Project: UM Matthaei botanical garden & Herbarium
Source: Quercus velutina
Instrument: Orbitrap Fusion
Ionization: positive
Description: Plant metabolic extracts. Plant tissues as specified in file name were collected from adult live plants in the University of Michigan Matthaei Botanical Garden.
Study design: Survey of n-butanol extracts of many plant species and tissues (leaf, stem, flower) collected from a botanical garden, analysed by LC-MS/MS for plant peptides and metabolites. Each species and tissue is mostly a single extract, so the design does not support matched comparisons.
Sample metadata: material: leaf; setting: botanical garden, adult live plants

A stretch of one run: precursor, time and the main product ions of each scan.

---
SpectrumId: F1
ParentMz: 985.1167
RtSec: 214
mzs: [277.0342, 278.0377, 303.0133, 304.0177, 305.0189, 437.0109, 466.0134, 467.0132, 488.0324, 645.0732, 646.0758, 647.0786, 648.0770, 719.0427]
intensities: [42, 14, 63, 35, 16, 15, 12, 10, 10, 40, 61, 100, 30, 10]

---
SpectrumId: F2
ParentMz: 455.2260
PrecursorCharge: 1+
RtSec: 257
mzs: [153.0183, 201.0367, 203.0527, 205.1198, 207.0997, 234.0866, 235.0938, 243.0841, 275.1321, 275.1620, 277.1768, 293.1344, 414.2194, 425.1782]
intensities: [7, 3, 100, 19, 4, 13, 5, 12, 4, 82, 4, 3, 9, 5]

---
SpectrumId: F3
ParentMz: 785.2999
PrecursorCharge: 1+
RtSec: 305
mzs: [57.0325, 74.0838, 189.0523, 277.0353, 345.1118, 365.1220, 379.1370, 395.1315, 412.1509, 524.9449, 622.2433, 623.2439, 764.6040, 785.2982]
intensities: [3, 4, 5, 13, 4, 5, 13, 10, 8, 4, 6, 34, 5, 100]

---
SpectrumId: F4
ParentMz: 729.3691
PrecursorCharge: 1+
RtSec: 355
mzs: [63.8937, 201.1539, 376.1706, 409.4282, 469.2043, 501.2323, 516.7435, 639.3063, 729.3669]
intensities: [2, 2, 2, 2, 14, 11, 2, 3, 100]

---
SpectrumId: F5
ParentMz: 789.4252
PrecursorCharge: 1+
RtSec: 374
mzs: [342.2461, 401.8660, 487.2140, 543.2766, 789.4242]
intensities: [3, 4, 12, 12, 100]

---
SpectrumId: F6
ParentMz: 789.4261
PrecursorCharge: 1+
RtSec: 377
mzs: [56.9199, 88.9623, 111.9620, 126.9313, 127.9718, 158.8025, 266.7645, 372.3940, 487.2154, 543.2780, 789.4244]
intensities: [3, 4, 4, 4, 4, 4, 4, 4, 11, 13, 100]

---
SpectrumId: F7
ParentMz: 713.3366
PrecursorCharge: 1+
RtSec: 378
mzs: [162.1186, 427.5153, 469.2045, 485.1957, 610.5898, 713.3356]
intensities: [6, 6, 28, 15, 7, 100]

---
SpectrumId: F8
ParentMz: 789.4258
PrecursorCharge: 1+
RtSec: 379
mzs: [73.9422, 184.0741, 202.1152, 215.0521, 384.8060, 445.3524, 487.2160, 543.2780, 604.5865, 628.4209, 745.3956, 747.6303, 771.4097, 789.4237]
intensities: [3, 4, 3, 3, 3, 3, 10, 14, 4, 4, 4, 4, 4, 100]

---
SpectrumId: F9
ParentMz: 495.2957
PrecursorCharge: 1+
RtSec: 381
mzs: [81.0706, 105.0701, 109.0652, 121.1013, 123.1172, 147.1171, 165.1275, 191.1427, 219.1380, 259.1546, 267.1587, 293.1754, 385.2378, 477.2856]
intensities: [40, 19, 48, 33, 26, 68, 40, 43, 100, 70, 63, 60, 26, 39]

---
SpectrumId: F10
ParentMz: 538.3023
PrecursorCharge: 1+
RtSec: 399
mzs: [167.0706, 173.0602, 205.0861, 215.0699, 217.0862, 219.1013, 235.0961, 247.0969, 265.1073, 330.1093, 351.1227, 371.1496, 383.1487, 401.1608]
intensities: [100, 15, 68, 13, 57, 26, 12, 46, 12, 22, 16, 28, 66, 37]

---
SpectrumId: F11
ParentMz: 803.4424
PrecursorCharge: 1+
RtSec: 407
mzs: [170.1263, 238.8639, 267.1597, 283.0629, 299.7100, 379.8832, 407.3937, 433.7052, 501.2330, 543.2785, 803.4407]
intensities: [5, 4, 4, 4, 4, 4, 4, 4, 12, 16, 100]

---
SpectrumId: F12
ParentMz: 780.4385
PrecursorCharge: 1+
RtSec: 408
mzs: [161.0962, 179.1064, 184.0731, 189.1122, 193.1236, 219.1379, 225.1119, 267.1593, 281.1390, 299.1489, 445.2598, 463.2698, 473.2548, 491.2644]
intensities: [5, 5, 5, 5, 12, 7, 13, 100, 7, 96, 8, 6, 21, 88]

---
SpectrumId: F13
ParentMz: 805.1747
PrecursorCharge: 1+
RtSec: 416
mzs: [95.8686, 109.0294, 147.0441, 169.0256, 211.7530, 229.0471, 335.2650, 355.0787, 459.1006, 519.1261, 712.3179, 715.3860, 736.5861, 805.1687]
intensities: [4, 5, 100, 9, 5, 11, 7, 12, 11, 72, 5, 16, 6, 6]

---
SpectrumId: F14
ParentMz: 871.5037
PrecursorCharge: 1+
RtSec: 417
mzs: [62.0711, 147.0438, 232.7735, 447.4383, 543.2786, 569.2930, 871.5024]
intensities: [3, 6, 5, 5, 15, 18, 100]

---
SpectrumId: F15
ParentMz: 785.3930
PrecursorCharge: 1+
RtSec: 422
mzs: [119.0496, 147.0442, 148.0476, 149.0493, 267.1595, 287.0536, 451.1953, 469.2039, 483.1837, 531.2562, 543.2811, 693.3104, 711.3165, 785.3931]
intensities: [2, 100, 37, 8, 2, 2, 8, 3, 16, 3, 8, 47, 11, 50]

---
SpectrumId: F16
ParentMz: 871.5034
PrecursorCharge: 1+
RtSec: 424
mzs: [82.9281, 82.9327, 155.0558, 335.2318, 543.2782, 569.2926, 670.4280, 871.5020]
intensities: [4, 3, 4, 5, 14, 14, 5, 100]

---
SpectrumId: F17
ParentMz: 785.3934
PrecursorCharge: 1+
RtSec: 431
mzs: [119.0495, 147.0442, 148.0476, 149.0495, 184.0732, 267.1595, 277.0350, 287.0555, 288.0590, 289.0605, 483.1819, 693.3118, 711.3188, 785.3942]
intensities: [2, 100, 43, 8, 1, 1, 2, 4, 3, 1, 5, 7, 3, 11]

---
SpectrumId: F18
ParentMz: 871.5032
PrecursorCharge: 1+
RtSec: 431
mzs: [90.8718, 96.0445, 148.8128, 382.7047, 418.0098, 543.2786, 569.2906, 731.2924, 788.7817, 871.5023]
intensities: [3, 3, 3, 4, 4, 10, 16, 4, 5, 100]

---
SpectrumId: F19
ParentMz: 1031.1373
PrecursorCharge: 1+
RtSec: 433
mzs: [97.0653, 277.0347, 303.0129, 373.0911, 439.0299, 451.0306, 455.0246, 469.0420, 495.0203, 517.0402, 535.0802, 565.0983, 601.0967, 631.1077]
intensities: [63, 57, 47, 16, 34, 27, 27, 75, 34, 18, 32, 100, 26, 31]

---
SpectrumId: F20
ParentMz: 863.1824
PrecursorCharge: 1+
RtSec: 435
mzs: [147.0442, 169.0265, 184.0737, 191.0314, 229.0466, 295.0583, 303.0128, 339.0831, 355.0797, 415.1019, 501.1189, 561.1376, 670.4358, 863.1729]
intensities: [100, 15, 4, 6, 2, 2, 3, 2, 20, 9, 4, 45, 2, 3]

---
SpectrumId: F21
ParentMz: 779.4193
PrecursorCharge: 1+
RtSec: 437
mzs: [147.0439, 184.0729, 344.2146, 469.2049, 514.7880, 551.2900, 779.4177]
intensities: [10, 7, 5, 20, 5, 10, 100]

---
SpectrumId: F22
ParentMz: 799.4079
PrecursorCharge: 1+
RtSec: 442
mzs: [67.9954, 139.8779, 147.0443, 184.0735, 497.2001, 529.8857, 543.2785, 693.3057, 799.4086]
intensities: [3, 4, 10, 9, 12, 4, 16, 6, 100]

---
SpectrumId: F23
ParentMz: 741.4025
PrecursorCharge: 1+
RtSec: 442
mzs: [60.9567, 147.0437, 184.0737, 228.1320, 312.2498, 376.7447, 398.8550, 399.0262, 439.1950, 543.2779, 549.3701, 553.4844, 592.6283, 741.4034]
intensities: [3, 8, 6, 4, 4, 4, 4, 4, 11, 16, 4, 4, 5, 100]

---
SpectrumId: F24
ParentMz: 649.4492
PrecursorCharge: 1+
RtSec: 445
mzs: [59.0500, 131.1071, 177.0884, 193.1198, 207.0990, 223.1303, 251.1245, 253.1408, 269.1721, 283.1522, 299.1830, 339.2130, 369.2255, 383.2392]
intensities: [4, 4, 87, 34, 50, 100, 2, 60, 9, 6, 10, 2, 6, 2]

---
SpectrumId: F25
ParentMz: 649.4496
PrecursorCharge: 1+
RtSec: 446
mzs: [59.0499, 131.1067, 177.0884, 193.1198, 207.0991, 223.1303, 251.1254, 253.1408, 267.1569, 269.1721, 283.1512, 297.1686, 299.1828, 369.2247]
intensities: [4, 4, 86, 35, 48, 100, 3, 62, 2, 10, 4, 2, 8, 5]

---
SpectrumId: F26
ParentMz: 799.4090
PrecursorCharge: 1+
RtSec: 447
mzs: [184.0736, 265.1071, 267.1605, 331.7447, 339.2121, 451.1947, 483.1818, 490.8943, 531.2587, 557.2911, 693.3097, 725.3347, 799.4084]
intensities: [8, 3, 2, 2, 11, 17, 25, 2, 4, 14, 100, 5, 96]

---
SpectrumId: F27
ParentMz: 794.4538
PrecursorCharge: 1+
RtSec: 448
mzs: [133.1013, 184.0736, 189.0909, 189.1124, 193.1225, 219.1391, 225.1122, 267.1592, 281.1381, 299.1490, 445.2585, 463.2691, 473.2540, 491.2643]
intensities: [4, 8, 5, 3, 13, 7, 12, 100, 7, 86, 9, 7, 24, 89]

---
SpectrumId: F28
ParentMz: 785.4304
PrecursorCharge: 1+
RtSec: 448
mzs: [133.1015, 147.0441, 148.9454, 183.0715, 184.0736, 184.8562, 185.0772, 193.1219, 267.1601, 339.2140, 469.2046, 557.2934, 704.1298, 785.4294]
intensities: [1, 1, 1, 1, 15, 1, 2, 2, 1, 3, 15, 17, 1, 100]

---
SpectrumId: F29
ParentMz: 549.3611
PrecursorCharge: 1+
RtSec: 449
mzs: [131.1067, 135.0805, 163.0728, 177.0884, 179.1046, 193.1199, 207.0991, 209.1150, 223.1303, 239.1252, 253.1409, 269.1358, 283.1513, 315.1783]
intensities: [4, 4, 35, 100, 11, 11, 96, 13, 49, 23, 94, 15, 16, 13]

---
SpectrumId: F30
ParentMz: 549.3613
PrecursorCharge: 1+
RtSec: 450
mzs: [131.1071, 163.0728, 177.0885, 179.1040, 193.1198, 207.0992, 209.1153, 223.1303, 239.1252, 253.1408, 269.1360, 283.1513, 315.1780, 369.2254]
intensities: [5, 36, 98, 12, 11, 100, 10, 49, 28, 81, 15, 12, 14, 5]

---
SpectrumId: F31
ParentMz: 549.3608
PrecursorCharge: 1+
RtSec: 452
mzs: [131.1067, 163.0728, 177.0884, 179.1041, 193.1199, 207.0990, 209.1147, 223.1303, 239.1252, 253.1408, 269.1357, 283.1515, 315.1773, 369.2267]
intensities: [6, 37, 99, 12, 11, 100, 10, 49, 25, 79, 17, 11, 12, 5]

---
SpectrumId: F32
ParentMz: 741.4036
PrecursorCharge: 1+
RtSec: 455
mzs: [95.0862, 147.0447, 193.0821, 325.2001, 439.1941, 469.2017, 504.9494, 543.2788, 552.5792, 600.5020, 667.3293, 741.3994]
intensities: [3, 4, 4, 4, 11, 3, 4, 7, 4, 8, 12, 100]

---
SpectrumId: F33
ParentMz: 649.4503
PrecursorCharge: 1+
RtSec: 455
mzs: [59.0500, 131.1070, 177.0552, 177.0884, 193.1198, 195.0653, 203.1798, 207.0991, 223.1303, 253.1409, 269.1721, 299.1826, 369.2253, 437.3424]
intensities: [4, 5, 14, 100, 38, 7, 4, 58, 92, 52, 7, 5, 6, 5]

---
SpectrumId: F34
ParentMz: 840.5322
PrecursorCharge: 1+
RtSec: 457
mzs: [184.0735, 193.1226, 219.1381, 259.1545, 267.1591, 293.1746, 367.2271, 385.2376, 403.2483, 441.2632, 451.2702, 459.2743, 477.2849, 495.2961]
intensities: [50, 6, 30, 26, 46, 25, 14, 31, 12, 5, 12, 91, 100, 17]

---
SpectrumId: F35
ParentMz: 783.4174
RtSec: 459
mzs: [124.9995, 147.0441, 184.0734, 185.0770, 467.1885, 557.2922, 621.3313, 783.4169]
intensities: [2, 1, 85, 11, 3, 3, 1, 100]

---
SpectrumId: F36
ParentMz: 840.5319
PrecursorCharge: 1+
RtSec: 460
mzs: [184.0734, 193.1225, 219.1382, 259.1542, 267.1595, 293.1747, 367.2282, 385.2377, 403.2494, 451.2692, 459.2751, 477.2849, 495.2952, 642.3426]
intensities: [100, 5, 25, 25, 24, 25, 15, 21, 10, 10, 67, 78, 14, 12]

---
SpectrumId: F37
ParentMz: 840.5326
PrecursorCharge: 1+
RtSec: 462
mzs: [109.0652, 184.0735, 219.1382, 259.1544, 267.1591, 293.1751, 367.2268, 385.2375, 403.2487, 451.2686, 459.2746, 477.2850, 495.2956, 642.3410]
intensities: [6, 58, 41, 37, 43, 28, 17, 28, 16, 15, 97, 100, 23, 6]

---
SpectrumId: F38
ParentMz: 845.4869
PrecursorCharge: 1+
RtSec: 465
mzs: [60.0452, 184.0734, 267.1602, 325.1987, 469.2074, 500.4085, 543.2781, 647.6239, 665.6243, 671.3309, 745.3935, 771.4127, 771.5430, 845.4870]
intensities: [1, 5, 1, 5, 3, 1, 22, 1, 2, 1, 1, 11, 1, 100]

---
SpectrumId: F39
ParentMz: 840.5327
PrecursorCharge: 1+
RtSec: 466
mzs: [109.0651, 184.0736, 193.1230, 219.1382, 259.1542, 267.1592, 293.1746, 367.2275, 385.2372, 403.2486, 451.2681, 459.2746, 477.2852, 495.2961]
intensities: [5, 71, 6, 38, 34, 30, 28, 14, 24, 12, 14, 70, 100, 25]

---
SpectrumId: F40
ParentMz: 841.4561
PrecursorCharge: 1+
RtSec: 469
mzs: [184.0737, 219.1381, 259.1544, 267.1588, 268.1632, 293.1752, 386.2405, 459.2739, 460.2779, 477.2853, 478.2890, 483.1855, 767.3826, 841.4584]
intensities: [17, 23, 20, 26, 16, 19, 14, 29, 57, 32, 68, 21, 100, 51]

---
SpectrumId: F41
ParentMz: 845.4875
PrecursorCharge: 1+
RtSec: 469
mzs: [184.0733, 193.1224, 267.1589, 325.1985, 469.2037, 543.2780, 665.6288, 697.3409, 745.4095, 771.4133, 845.4868]
intensities: [3, 1, 1, 5, 5, 19, 1, 1, 1, 12, 100]

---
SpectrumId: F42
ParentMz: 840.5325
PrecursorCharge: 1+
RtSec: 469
mzs: [184.0736, 193.1226, 219.1379, 259.1536, 267.1592, 293.1746, 367.2275, 385.2369, 403.2474, 441.2637, 451.2675, 459.2744, 477.2850, 495.2958]
intensities: [21, 6, 39, 30, 33, 27, 16, 25, 12, 6, 13, 75, 100, 21]

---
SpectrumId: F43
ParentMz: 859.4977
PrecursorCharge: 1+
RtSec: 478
mzs: [184.0731, 193.1223, 243.0841, 333.2045, 339.2137, 543.2776, 549.2673, 551.2831, 557.2941, 657.3124, 761.4073, 813.4465, 841.4731, 859.4966]
intensities: [4, 1, 1, 1, 3, 11, 5, 7, 12, 1, 2, 2, 1, 100]

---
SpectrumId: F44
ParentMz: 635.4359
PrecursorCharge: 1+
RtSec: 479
mzs: [98.9845, 131.1070, 147.0443, 163.0728, 177.0885, 179.1040, 193.1199, 207.0990, 209.1147, 223.1303, 229.0803, 239.1252, 253.1409, 255.1570]
intensities: [7, 6, 5, 21, 100, 29, 33, 43, 10, 80, 7, 21, 34, 5]

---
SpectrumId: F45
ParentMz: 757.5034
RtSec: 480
mzs: [125.0000, 184.0734, 185.0770, 639.4056, 757.5040]
intensities: [2, 71, 10, 3, 100]

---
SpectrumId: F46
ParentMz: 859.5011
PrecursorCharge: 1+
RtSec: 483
mzs: [119.0854, 138.8557, 184.0732, 267.1594, 303.1972, 339.2143, 543.2778, 549.2674, 551.2827, 557.2927, 609.4631, 623.3267, 761.4087, 859.5001]
intensities: [1, 1, 3, 1, 1, 6, 15, 2, 3, 12, 1, 1, 5, 100]

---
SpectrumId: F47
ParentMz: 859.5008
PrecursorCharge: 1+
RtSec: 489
mzs: [331.1906, 453.2099, 531.2574, 533.2753, 543.2768, 549.2678, 557.2935, 731.3970, 743.4014, 761.4114, 773.4093, 785.4301, 841.4697, 859.4984]
intensities: [2, 5, 2, 2, 11, 3, 9, 6, 5, 11, 3, 3, 3, 100]

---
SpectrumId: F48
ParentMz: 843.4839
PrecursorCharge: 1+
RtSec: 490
mzs: [86.0970, 184.0735, 185.0773, 275.2004, 315.1929, 333.2036, 453.2069, 533.2727, 535.2895, 549.2657, 551.2830, 641.3084, 745.4109, 843.4854]
intensities: [1, 28, 4, 1, 2, 2, 1, 21, 2, 1, 17, 2, 3, 100]

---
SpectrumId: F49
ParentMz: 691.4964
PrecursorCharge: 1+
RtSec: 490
mzs: [59.0499, 131.1068, 177.0884, 184.0734, 193.1198, 207.0989, 223.1303, 239.1616, 253.1407, 265.1772, 269.1720, 295.1877, 341.2299, 411.2720]
intensities: [4, 5, 100, 4, 69, 28, 86, 4, 33, 5, 16, 17, 3, 3]

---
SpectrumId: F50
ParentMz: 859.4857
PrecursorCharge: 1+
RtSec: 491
mzs: [339.2141, 533.2712, 543.2786, 549.2678, 551.2809, 557.2943, 703.3600, 731.3984, 733.3751, 773.4074, 785.4297, 813.4411, 841.4728, 859.4951]
intensities: [4, 6, 5, 13, 8, 11, 4, 29, 10, 55, 5, 10, 8, 100]

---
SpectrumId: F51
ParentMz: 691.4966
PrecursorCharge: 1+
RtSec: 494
mzs: [59.0500, 131.1070, 177.0884, 193.1198, 207.0990, 223.1303, 239.1613, 253.1408, 265.1770, 267.1575, 269.1720, 295.1879, 341.2303, 411.2710]
intensities: [3, 5, 100, 70, 28, 83, 5, 23, 5, 3, 10, 20, 4, 3]

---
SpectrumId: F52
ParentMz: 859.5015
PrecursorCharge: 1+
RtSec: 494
mzs: [325.1989, 339.2145, 469.2051, 533.2715, 539.2079, 543.2770, 549.2707, 551.2774, 557.2939, 731.4024, 773.4062, 785.4280, 813.4440, 859.4999]
intensities: [4, 2, 3, 1, 1, 8, 5, 3, 12, 3, 11, 9, 3, 100]

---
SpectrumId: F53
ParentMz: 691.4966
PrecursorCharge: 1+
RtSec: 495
mzs: [59.0501, 131.1065, 177.0885, 184.0733, 193.1199, 207.0991, 223.1303, 239.1617, 253.1409, 265.1777, 267.1570, 269.1720, 295.1880, 341.2302]
intensities: [3, 4, 100, 3, 72, 33, 87, 4, 18, 6, 3, 7, 20, 3]

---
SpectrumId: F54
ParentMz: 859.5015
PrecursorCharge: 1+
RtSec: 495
mzs: [93.0703, 274.0158, 325.1999, 469.2038, 543.2786, 549.2678, 557.2938, 733.3732, 747.7017, 773.4055, 785.4294, 813.4387, 841.4695, 859.5010]
intensities: [1, 1, 3, 4, 11, 4, 16, 6, 3, 8, 10, 2, 1, 100]

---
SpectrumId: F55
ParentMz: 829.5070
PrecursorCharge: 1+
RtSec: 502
mzs: [184.0734, 465.2089, 519.2935, 551.2860, 591.3161, 647.3775, 701.4256, 703.4059, 713.4274, 731.4346, 743.4343, 783.4652, 811.4953, 829.5038]
intensities: [3, 5, 32, 4, 4, 3, 3, 3, 3, 4, 100, 5, 8, 20]

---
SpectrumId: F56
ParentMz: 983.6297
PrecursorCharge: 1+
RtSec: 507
mzs: [340.0986, 397.1689, 415.1803, 527.2685, 983.6302]
intensities: [2, 12, 1, 100, 14]
